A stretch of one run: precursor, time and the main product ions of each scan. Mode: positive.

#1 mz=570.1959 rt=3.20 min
(551.9169 100)
(533.8490 70)
(507.7613 45)
(552.9630 23)
(462.8875 17)
(461.9249 16)
(551.5801 16)
(533.0341 13)
(463.9527 13)
(488.4495 10)
(534.8788 10)
(552.6370 10)
(550.6947 8)
(550.0760 8)
(490.3914 7)
(207.9279 6)
(341.9961 6)
(489.4119 6)
(509.0089 5)
(533.4968 5)
(444.8702 5)
(507.9114 5)
(552.4255 5)
(507.3489 5)
(445.8030 5)
(507.0139 5)
(508.8055 4)
(522.1923 4)

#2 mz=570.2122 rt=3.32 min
(551.9065 100)
(533.9127 66)
(507.7632 39)
(552.9262 24)
(505.8500 18)
(534.9092 18)
(533.6153 16)
(550.9218 15)
(508.0250 12)
(325.7718 10)
(523.9220 9)
(345.8011 6)
(489.7773 6)
(552.3306 5)
(552.4833 5)
(367.2107 5)
(462.8417 4)
(345.1867 4)
(549.9171 4)
(532.8892 4)
(342.6782 4)
(553.1421 4)
(342.9939 3)
(434.9328 3)
(343.8561 3)
(551.1527 3)
(428.8342 2)
(433.8419 2)

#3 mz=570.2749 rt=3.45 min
(551.9352 100)
(533.8931 80)
(534.9751 26)
(505.8302 24)
(507.7146 22)
(507.9151 20)
(508.8862 16)
(342.8621 16)
(549.8115 14)
(551.6062 12)
(550.9938 11)
(487.8661 10)
(489.7988 10)
(552.9952 10)
(508.5940 7)
(525.8269 7)
(552.3356 6)
(489.5661 6)
(550.0055 6)
(533.0211 5)
(551.3479 5)
(461.8744 5)
(524.1761 5)
(552.7787 5)
(507.3876 4)
(490.7563 4)
(506.8650 4)
(343.8387 4)

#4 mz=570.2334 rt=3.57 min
(551.8003 100)
(551.9796 86)
(533.9164 77)
(533.5732 48)
(553.7405 38)
(507.8948 33)
(534.8881 26)
(552.8772 19)
(549.6824 18)
(512.1469 17)
(487.9832 17)
(508.7431 16)
(513.0215 15)
(506.9596 14)
(488.9594 11)
(342.7089 7)
(553.0682 5)
(166.9589 4)
(550.9264 4)
(445.6874 3)
(533.2997 3)
(535.0654 2)

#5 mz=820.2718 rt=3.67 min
(499.8051 100)
(589.8250 80)
(572.8133 61)
(471.8054 51)
(590.8489 23)
(801.8507 19)
(500.7239 18)
(573.8568 14)
(472.8724 12)
(776.9484 10)
(571.8280 9)
(497.7756 7)
(803.8845 7)
(561.8033 7)
(498.7253 6)
(553.8157 6)
(590.1654 6)
(802.8942 6)
(587.8793 6)
(802.1002 5)
(528.8867 5)
(526.0217 5)
(775.8433 4)
(426.6781 4)
(534.6183 4)
(427.7490 4)
(698.9283 4)
(779.8342 4)

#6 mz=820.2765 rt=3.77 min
(396.7720 100)
(591.9286 98)
(579.9905 73)
(605.5231 70)
(586.1776 53)
(771.7402 50)
(773.1151 45)
(701.1782 40)
(548.4315 37)
(624.8961 35)
(756.8348 34)
(606.2400 32)
(697.9282 27)
(690.9914 25)
(575.8351 25)
(773.6447 25)
(693.2414 25)
(688.0828 24)
(780.8015 24)
(689.4575 23)
(800.1763 22)
(556.9277 21)
(541.8369 19)
(616.2725 19)
(734.6480 15)
(671.8607 13)
(772.0058 9)
(784.2595 6)

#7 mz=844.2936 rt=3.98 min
(783.9070 100)
(723.8843 49)
(825.9462 39)
(784.9288 35)
(702.9113 28)
(688.9274 19)
(826.8911 18)
(785.9193 18)
(282.8787 15)
(724.9417 15)
(738.9069 14)
(827.9246 8)
(781.9426 7)
(721.8759 6)
(725.8866 6)
(703.9312 6)
(811.9503 5)
(670.9181 5)
(765.8755 4)
(689.9048 4)
(659.9587 4)
(739.8533 3)
(658.8810 3)
(767.9705 3)
(788.4611 3)
(645.0480 3)
(663.8658 2)
(782.9021 2)

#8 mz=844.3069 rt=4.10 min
(783.8456 100)
(784.9023 96)
(825.9792 88)
(782.9960 73)
(723.9261 67)
(617.6927 66)
(619.0217 61)
(805.8212 61)
(588.8655 46)
(734.4909 43)
(797.3602 42)
(806.1816 42)
(688.9284 40)
(824.5535 33)
(723.6792 32)
(807.6469 31)
(757.8340 31)
(476.8970 31)
(475.9277 30)
(712.2504 29)
(826.2014 29)
(607.0219 28)
(739.9889 28)
(732.8344 28)
(760.7750 27)
(592.2730 26)
(374.8366 26)
(828.1777 26)

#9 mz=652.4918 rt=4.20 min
(635.2601 100)
(636.3010 24)
(308.9929 14)
(634.9159 13)
(426.8228 13)
(547.1179 6)
(617.2103 6)
(398.1163 6)
(415.0674 6)
(441.1162 5)
(591.2719 5)
(632.1509 4)
(396.9771 4)
(532.0027 4)
(427.7714 3)
(308.8030 3)
(566.8967 3)
(439.9904 3)
(422.7719 2)
(619.8964 2)
(589.2421 2)
(620.9909 2)
(292.1461 2)

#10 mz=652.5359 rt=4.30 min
(635.0248 100)
(635.3359 79)
(581.1167 67)
(380.9906 52)
(605.9656 45)
(635.4558 41)
(410.0224 39)
(624.0533 35)
(438.8967 33)
(426.7745 30)
(616.3375 28)
(575.9601 27)
(633.0842 26)
(614.1773 23)
(587.9282 22)
(620.0958 22)
(444.0213 21)
(545.0219 15)
(436.8952 14)
(216.8647 11)
(181.8043 11)
(370.8310 5)
(636.1667 4)

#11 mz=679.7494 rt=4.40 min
(661.4536 100)
(548.3309 66)
(662.4060 45)
(435.1198 34)
(549.2687 27)
(322.0665 24)
(661.6137 13)
(617.1566 11)
(566.3115 9)
(436.2352 7)
(323.1767 6)
(614.8118 6)
(466.8548 6)
(567.3359 6)
(424.8031 5)
(663.5082 5)
(400.7046 5)
(453.0533 5)
(210.0526 5)
(378.8340 5)
(633.8346 4)
(401.0255 4)
(642.1503 4)
(454.1235 4)
(456.8658 4)
(209.1466 4)
(566.4961 4)
(661.0538 3)

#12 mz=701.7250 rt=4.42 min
(475.1409 100)
(683.4857 93)
(684.4083 71)
(588.2291 66)
(589.1572 58)
(457.1920 37)
(516.9003 29)
(515.6890 26)
(685.6178 25)
(608.7095 23)
(682.1500 23)
(362.0835 23)
(571.3967 22)
(684.0222 22)
(458.2607 21)
(383.8971 21)
(515.8932 19)
(420.8413 19)
(664.6779 19)
(489.0219 18)
(605.0532 16)
(665.6187 16)
(477.2092 15)
(481.1101 15)
(516.6787 13)
(392.9904 13)
(558.3970 13)
(682.6158 13)

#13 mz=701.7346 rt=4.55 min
(609.3655 100)
(683.4164 58)
(684.6085 45)
(699.5533 41)
(682.0717 40)
(500.1156 39)
(344.2092 37)
(655.8687 37)
(339.8030 36)
(588.3507 36)
(546.8982 35)
(485.0757 35)
(655.2722 34)
(538.6152 31)
(417.9906 27)
(429.7092 26)
(609.8353 26)
(519.9053 25)
(573.3658 24)
(593.9303 22)
(571.8657 22)
(323.0844 22)
(684.1463 21)
(570.2399 20)
(691.8406 20)
(669.3049 20)
(681.8337 19)
(667.8032 17)

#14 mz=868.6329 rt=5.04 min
(850.4871 100)
(851.5294 47)
(722.4231 15)
(413.1300 7)
(412.0817 7)
(830.0226 5)
(852.5265 5)
(394.1139 5)
(755.2719 4)
(850.9921 3)
(414.1131 3)
(523.0072 3)
(609.8350 3)
(790.8965 3)
(253.0512 2)
(397.1777 2)
(655.2100 2)
(848.2214 2)
(650.3047 2)
(605.8971 2)
(811.8967 2)
(770.1464 2)
(396.1013 2)

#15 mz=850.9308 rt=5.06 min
(704.4197 100)
(705.3735 47)
(396.1760 16)
(616.9905 16)
(397.1594 15)
(550.9282 15)
(833.0219 13)
(716.1162 13)
(571.7721 13)
(669.1157 13)
(792.0875 13)
(805.6596 12)
(565.8030 11)
(787.0229 11)
(831.2145 11)
(626.2405 11)
(552.6465 11)
(802.0535 9)
(551.9594 9)
(578.2096 9)
(549.7717 9)
(706.3937 9)
(764.8964 8)
(378.1780 8)
(558.0857 8)
(761.2090 8)
(592.2100 8)
(652.7675 8)

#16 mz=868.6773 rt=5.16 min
(850.5161 100)
(851.4533 38)
(722.4581 16)
(706.4136 15)
(398.1231 12)
(723.4334 10)
(704.4162 9)
(399.1273 8)
(851.7189 6)
(852.4936 5)
(675.8439 4)
(707.4050 4)
(805.3058 4)
(852.3098 4)
(724.4301 4)
(749.3041 3)
(849.0486 3)
(804.8660 3)
(866.4299 3)
(584.9594 3)
(412.1467 3)
(595.3344 3)
(450.7737 3)
(831.1786 3)
(720.4614 3)
(813.0931 3)
(380.0817 2)
(470.8343 2)

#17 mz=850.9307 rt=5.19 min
(704.4428 100)
(706.4066 43)
(705.3594 22)
(396.2217 17)
(560.3228 14)
(398.1225 11)
(831.1478 10)
(608.8553 8)
(830.5564 7)
(378.2552 7)
(553.1561 6)
(768.1407 6)
(380.1730 6)
(707.4730 6)
(403.8965 5)
(378.0570 5)
(427.1781 5)
(652.1242 5)
(762.9292 5)
(622.4644 5)
(705.5642 5)
(747.1517 5)
(803.3981 5)
(834.5264 5)
(833.0464 4)
(610.1018 4)
(432.1154 4)
(831.9595 4)

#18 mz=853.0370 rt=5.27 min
(706.4307 100)
(707.3828 41)
(398.1389 26)
(708.4332 8)
(399.1462 5)
(560.2605 3)
(707.7180 3)

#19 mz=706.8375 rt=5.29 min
(560.2839 100)
(398.1593 62)
(561.2648 36)
(399.1640 17)
(562.3146 7)
(380.1605 6)
(366.1203 3)
(400.2345 3)
(426.1181 2)

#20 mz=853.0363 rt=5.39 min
(706.4493 100)
(707.4114 43)
(398.1708 25)
(708.3871 10)
(399.1909 7)
(560.3940 3)
(380.1234 3)
(706.7647 2)

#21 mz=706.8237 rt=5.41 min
(560.2957 100)
(398.1336 52)
(561.2832 36)
(399.1504 11)
(562.2919 8)
(380.1567 4)
(366.1380 3)
(381.1778 3)

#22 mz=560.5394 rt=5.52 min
(540.8968 100)
(398.1778 67)
(529.9742 54)
(543.9937 51)
(539.9913 49)
(510.8655 49)
(541.2191 36)
(524.9904 35)
(380.1464 34)
(475.7725 29)
(273.1473 27)
(528.9281 20)
(373.3649 16)
(488.9897 15)
(206.8635 10)
(478.1416 5)

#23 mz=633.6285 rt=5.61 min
(589.2307 100)
(615.2735 72)
(616.2754 30)
(590.2445 27)
(543.2297 22)
(571.1990 20)
(605.4380 14)
(561.2051 14)
(572.2687 13)
(588.2928 11)
(486.1446 11)
(606.3434 8)
(617.2047 8)
(613.4633 8)
(587.2751 8)
(319.8190 8)
(544.1698 7)
(476.1589 7)
(495.2540 6)
(597.2710 6)
(246.8342 6)
(461.9492 6)
(363.8541 6)
(314.8595 5)
(545.2870 5)
(573.1561 5)
(599.0150 4)
(587.9595 4)

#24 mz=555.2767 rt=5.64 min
(536.8634 100)
(492.8747 70)
(536.0947 49)
(474.9510 45)
(498.9593 37)
(515.7783 36)
(522.8662 36)
(525.1004 34)
(318.8719 32)
(491.2405 30)
(262.7720 27)
(538.7755 24)
(546.5865 23)
(387.8039 23)
(404.9913 23)
(354.8664 22)
(286.7410 20)
(288.9781 19)
(480.8040 18)
(386.8655 17)
(240.0531 17)
(464.8405 17)
(500.0859 15)
(519.0248 15)
(370.9314 14)
(310.7715 12)
(447.9278 10)
(403.8033 10)

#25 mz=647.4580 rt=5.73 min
(603.2789 100)
(629.2968 88)
(604.2473 33)
(557.2750 30)
(630.2642 27)
(585.2590 26)
(601.3129 22)
(619.3339 14)
(611.3110 12)
(500.2338 11)
(575.2578 11)
(558.2769 11)
(586.2706 6)
(602.3536 6)
(620.3647 5)
(576.3225 5)
(472.1288 5)
(516.1423 5)
(631.2840 5)
(506.1844 4)
(605.2602 4)
(501.1961 4)
(583.2103 3)
(534.1780 3)
(462.0899 3)
(583.3938 2)
(612.2414 2)
(507.1659 2)

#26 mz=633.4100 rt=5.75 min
(589.2274 100)
(615.2695 98)
(543.2338 33)
(571.2916 32)
(616.2609 24)
(605.2899 19)
(590.1784 18)
(597.2351 15)
(613.2103 11)
(572.2544 10)
(591.1954 10)
(528.2160 10)
(486.0071 10)
(418.3347 9)
(580.9958 9)
(614.6094 8)
(484.3041 8)
(451.8657 8)
(569.0653 8)
(585.7416 7)
(563.2720 7)
(561.3307 7)
(617.3814 7)
(586.1788 6)
(368.8349 6)
(387.1779 6)
(615.8734 6)
(575.1159 6)

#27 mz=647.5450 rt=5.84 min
(603.2705 100)
(629.2580 98)
(604.3021 27)
(630.2878 20)
(601.3555 19)
(585.2516 18)
(557.2294 17)
(619.3278 14)
(611.2840 10)
(558.2603 9)
(575.2516 8)
(602.2341 8)
(586.2506 6)
(631.3335 6)
(472.1681 5)
(500.1378 5)
(627.3453 5)
(628.2220 4)
(534.1815 4)
(506.1437 4)
(516.2566 4)
(583.2006 3)
(527.2538 3)
(559.2274 3)
(620.3824 3)
(490.2080 3)
(605.2991 2)
(501.0459 2)

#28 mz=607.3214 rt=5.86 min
(589.2179 100)
(590.2817 29)
(476.1347 12)
(321.9939 9)
(393.0691 8)
(494.0396 6)
(579.2146 6)
(475.8210 5)
(572.8760 5)
(477.0147 4)
(587.9425 4)
(545.2229 4)
(571.0203 4)
(587.2274 4)
(562.1523 4)
(588.2330 3)
(561.2097 3)
(466.9905 2)
(563.0257 2)
(491.2081 2)

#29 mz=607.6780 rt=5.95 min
(589.2661 100)
(590.2086 30)
(476.1201 15)
(589.4493 11)
(477.1214 6)
(393.0720 5)
(322.0704 4)
(571.2926 4)
(579.3055 3)
(292.0950 2)

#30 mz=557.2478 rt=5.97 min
(524.9177 100)
(541.9067 98)
(525.9283 74)
(538.9179 37)
(542.9082 32)
(526.9105 18)
(528.9363 17)
(539.9723 16)
(496.8831 7)
(543.8542 5)
(512.9733 4)
(497.9270 3)
(523.9784 3)
(527.9232 3)
(511.0689 3)
(530.0154 3)
(540.9082 2)

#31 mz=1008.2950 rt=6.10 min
(689.9749 100)
(690.9417 46)
(797.1039 29)
(545.8940 29)
(796.7638 26)
(797.4531 18)
(796.4240 12)
(546.8888 11)
(689.0342 10)
(797.7758 9)
(798.1092 8)
(601.8953 7)
(687.9852 6)
(972.9941 5)
(591.9729 5)
(629.9515 4)
(795.6686 4)
(658.8942 4)
(794.6339 4)
(975.8840 3)
(657.8793 3)
(713.5812 3)
(714.3865 3)
(710.8358 3)
(973.9359 3)
(715.7315 2)
(975.0422 2)
(975.4847 2)

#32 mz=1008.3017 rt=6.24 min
(689.9409 100)
(690.9209 38)
(797.0385 27)
(796.6366 24)
(798.1190 15)
(545.6973 14)
(712.9532 13)
(689.0202 12)
(647.2827 12)
(760.6736 12)
(797.2728 11)
(679.2119 11)
(975.9760 11)
(546.9061 11)
(795.3295 10)
(683.0571 10)
(687.9434 9)
(988.1707 9)
(989.4977 9)
(545.8937 8)
(781.0263 8)
(601.7711 8)
(680.0817 8)
(591.9154 8)
(644.2925 7)
(634.1832 7)
(688.2695 7)
(963.4242 6)

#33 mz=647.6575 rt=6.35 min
(603.2965 100)
(629.3065 86)
(604.2703 38)
(630.2562 27)
(557.3109 24)
(585.2657 21)
(601.3439 18)
(619.3406 16)
(575.3002 10)
(558.2766 9)
(500.2378 9)
(611.2600 9)
(602.3539 6)
(631.2817 6)
(501.1769 5)
(583.3154 5)
(605.2655 5)
(620.3530 5)
(586.2869 4)
(506.2009 4)
(576.3038 4)
(534.1927 3)
(387.0510 3)
(516.1919 3)
(462.1461 2)

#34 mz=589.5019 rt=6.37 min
(322.0186 100)
(393.0262 75)
(381.0184 27)
(323.0302 20)
(209.0305 19)
(181.0784 18)
(268.0041 15)
(293.9831 9)
(476.1014 8)
(394.0399 7)
(571.2504 5)
(382.0615 4)
(210.0088 3)
(544.2267 3)
(392.3672 3)
(293.0901 2)
(196.9881 2)
(292.9058 2)
(392.0352 2)

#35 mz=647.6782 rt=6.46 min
(603.2757 100)
(629.2850 63)
(604.2747 31)
(557.2514 23)
(630.3167 19)
(619.3065 15)
(601.3296 15)
(585.3071 14)
(611.2952 10)
(558.2460 8)
(575.2645 7)
(500.2314 7)
(586.2762 7)
(602.3624 5)
(631.2708 5)
(501.3047 4)
(620.3765 4)
(612.2691 4)
(605.2826 4)
(506.1620 4)
(516.1943 3)
(576.2806 3)
(583.3237 3)
(387.0472 2)

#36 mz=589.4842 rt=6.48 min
(322.0450 100)
(393.0345 66)
(209.0425 26)
(381.0535 21)
(323.0427 18)
(181.0807 14)
(267.9941 12)
(294.0275 9)
(393.9921 8)
(476.0963 5)
(322.6766 4)
(571.2391 4)
(209.9960 3)
(293.2425 3)
(392.3308 3)
(321.2453 2)
(540.8742 2)
(182.0314 2)

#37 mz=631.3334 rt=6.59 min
(603.3298 100)
(585.3109 42)
(613.2625 41)
(490.1620 37)
(604.3170 34)
(500.1498 22)
(501.0768 14)
(491.1479 13)
(586.2439 13)
(614.2815 9)
(527.2031 9)
(433.0977 9)
(587.2785 8)
(532.2246 8)
(406.0188 7)
(311.1044 7)
(558.1727 7)
(502.1721 5)
(533.3292 5)
(528.1396 5)
(404.8836 4)
(548.1471 4)
(416.0104 4)
(472.0932 4)
(310.7232 4)
(419.1232 4)
(377.1354 4)
(596.2216 4)

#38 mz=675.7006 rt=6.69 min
(631.3455 100)
(657.3400 85)
(632.3134 37)
(658.3292 27)
(585.3501 24)
(613.3353 18)
(647.3680 17)
(629.4083 16)
(586.3217 11)
(639.2895 10)
(603.3696 9)
(528.2308 8)
(633.3358 8)
(614.2990 7)
(659.3105 7)
(630.4256 6)
(640.3387 5)
(648.3275 5)
(490.2569 4)
(415.0722 4)
(604.3743 4)
(500.2068 4)
(562.2709 4)
(611.3668 3)
(534.2971 3)
(544.3547 3)
(529.2836 3)
(649.3632 2)

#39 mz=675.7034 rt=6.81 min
(631.2755 100)
(657.3100 94)
(632.2825 38)
(658.3123 34)
(585.2671 30)
(629.3906 20)
(647.3397 19)
(613.2173 16)
(633.1806 11)
(639.4180 11)
(659.3864 10)
(603.2153 8)
(319.0157 8)
(528.1575 7)
(630.2945 7)
(614.2990 7)
(586.3030 6)
(613.3593 5)
(611.2128 5)
(648.3624 5)
(529.1409 4)
(500.1672 4)
(605.3531 4)
(626.1365 4)
(625.2026 4)
(443.1636 3)
(656.4139 3)
(562.1884 3)

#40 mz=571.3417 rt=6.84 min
(552.9308 100)
(534.9019 91)
(538.9125 39)
(509.1709 35)
(535.9650 34)
(553.9711 29)
(539.9603 15)
(510.1675 10)
(510.8506 7)
(536.9184 5)
(554.9600 4)
(540.9324 3)
(551.0477 3)
(537.8630 3)
(526.9572 2)

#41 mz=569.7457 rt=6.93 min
(509.1644 100)
(510.1334 29)
(353.0346 13)
(511.1710 5)

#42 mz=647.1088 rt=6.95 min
(603.2609 100)
(629.2416 71)
(604.2581 33)
(630.2968 30)
(585.2364 28)
(617.3553 28)
(557.1869 26)
(601.2649 25)
(619.3356 22)
(627.3119 20)
(558.2845 18)
(500.2435 15)
(628.2432 14)
(599.3048 12)
(575.2460 12)
(618.3146 11)
(611.2165 10)
(600.3030 9)
(620.2319 9)
(602.2727 8)
(507.1224 8)
(501.1778 6)
(465.1069 5)
(432.0594 5)
(545.1394 5)
(583.3420 5)
(506.2426 4)
(586.2506 4)

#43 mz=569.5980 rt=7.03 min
(509.1617 100)
(510.1744 26)
(352.9779 10)
(552.9510 6)
(511.1808 5)
(551.2558 2)

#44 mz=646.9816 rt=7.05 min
(603.2530 100)
(629.3185 68)
(557.2513 34)
(604.2331 27)
(601.2933 24)
(619.3381 18)
(585.2486 17)
(500.1077 15)
(630.2466 15)
(627.2271 12)
(611.2946 12)
(599.3580 9)
(600.3102 9)
(504.2636 8)
(602.2615 7)
(618.3739 7)
(583.2944 7)
(617.3403 6)
(628.1910 6)
(487.9809 6)
(533.2049 5)
(501.2908 5)
(433.8031 5)
(506.1815 5)
(586.2032 4)
(556.2089 4)
(558.1894 4)
(214.0617 4)

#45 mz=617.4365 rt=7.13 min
(321.9988 100)
(421.0401 96)
(393.0652 31)
(209.0045 25)
(409.0464 14)
(323.0116 14)
(422.0872 13)
(181.0981 7)
(599.2596 6)
(420.4587 6)
(293.8300 6)
(294.0001 5)
(598.1371 5)
(597.3186 5)
(296.0308 4)
(504.1176 4)
(185.0345 4)
(293.0588 3)
(584.9443 3)
(409.9835 3)
(516.0880 3)
(394.0587 3)
(572.9786 3)
(356.0733 2)
(247.8967 2)
(527.1080 2)
(317.1177 2)
(451.1407 2)

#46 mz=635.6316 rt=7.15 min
(617.3007 100)
(618.2714 19)
(421.0724 11)
(322.0212 5)
(504.0880 2)

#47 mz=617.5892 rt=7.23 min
(322.0170 100)
(421.0619 94)
(393.0761 32)
(209.0090 17)
(181.0001 11)
(422.0126 10)
(409.1293 8)
(322.8412 8)
(408.8715 8)
(323.0497 7)
(295.9797 7)
(294.0308 6)
(394.1210 5)
(597.0551 4)
(393.6620 4)
(410.0009 4)
(586.8744 4)
(598.8455 3)
(598.1121 3)
(604.0006 3)
(209.9736 3)
(296.8802 2)
(584.9270 2)

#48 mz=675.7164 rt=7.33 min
(631.3016 100)
(657.3516 68)
(632.3025 48)
(658.3629 30)
(585.3201 24)
(613.2534 22)
(647.2979 16)
(603.3480 11)
(629.2612 11)
(586.3950 10)
(639.2632 9)
(633.3889 8)
(640.2620 7)
(659.3103 6)
(630.3759 5)
(528.1315 5)
(614.2266 5)
(648.3566 5)
(529.3351 4)
(518.1375 4)
(415.1280 4)
(650.8585 4)
(656.1230 3)
(632.9371 3)
(374.9597 3)
(643.0659 3)
(500.3630 3)
(611.2977 3)

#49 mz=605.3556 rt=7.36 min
(586.9596 100)
(570.9366 87)
(572.9823 81)
(584.9648 60)
(574.0852 35)
(421.0342 33)
(560.2235 32)
(321.9597 31)
(408.9908 31)
(589.7415 31)
(506.2667 29)
(587.8899 29)
(571.9263 29)
(373.1160 27)
(422.9489 27)
(406.7304 27)
(542.9747 27)
(420.7118 26)
(441.9592 25)
(256.9907 25)
(499.1466 23)
(392.7899 20)
(530.8713 19)
(390.9187 18)
(422.1466 18)
(531.0671 18)
(318.8542 17)
(441.0843 17)

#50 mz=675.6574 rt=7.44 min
(631.3302 100)
(657.2961 62)
(632.3058 36)
(658.2767 35)
(585.2484 25)
(647.2942 18)
(629.3144 17)
(656.2395 16)
(534.2483 14)
(613.2895 13)
(603.3145 11)
(639.3268 10)
(659.3059 10)
(655.2381 9)
(528.2798 8)
(505.1335 8)
(630.3960 7)
(586.2594 7)
(611.2453 7)
(528.0589 7)
(633.2261 6)
(650.8531 6)
(643.0267 6)
(648.3380 6)
(415.2144 6)
(612.3132 6)
(312.1130 5)
(544.2934 5)

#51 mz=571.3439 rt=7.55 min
(555.9532 100)
(556.9175 32)
(510.9214 29)
(538.9521 16)
(511.9287 11)
(540.9153 9)
(539.9679 7)
(557.8971 5)
(541.9128 3)
(512.9331 3)

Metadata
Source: Fungi
Acquired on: amaZon X
Preparation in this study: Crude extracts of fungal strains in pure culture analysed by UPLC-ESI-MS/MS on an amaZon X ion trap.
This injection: method: UPLC-ESI-MS/MS, amaZon X; material: crude extract of pure fungal culture; setting: root endosphere isolate
Project: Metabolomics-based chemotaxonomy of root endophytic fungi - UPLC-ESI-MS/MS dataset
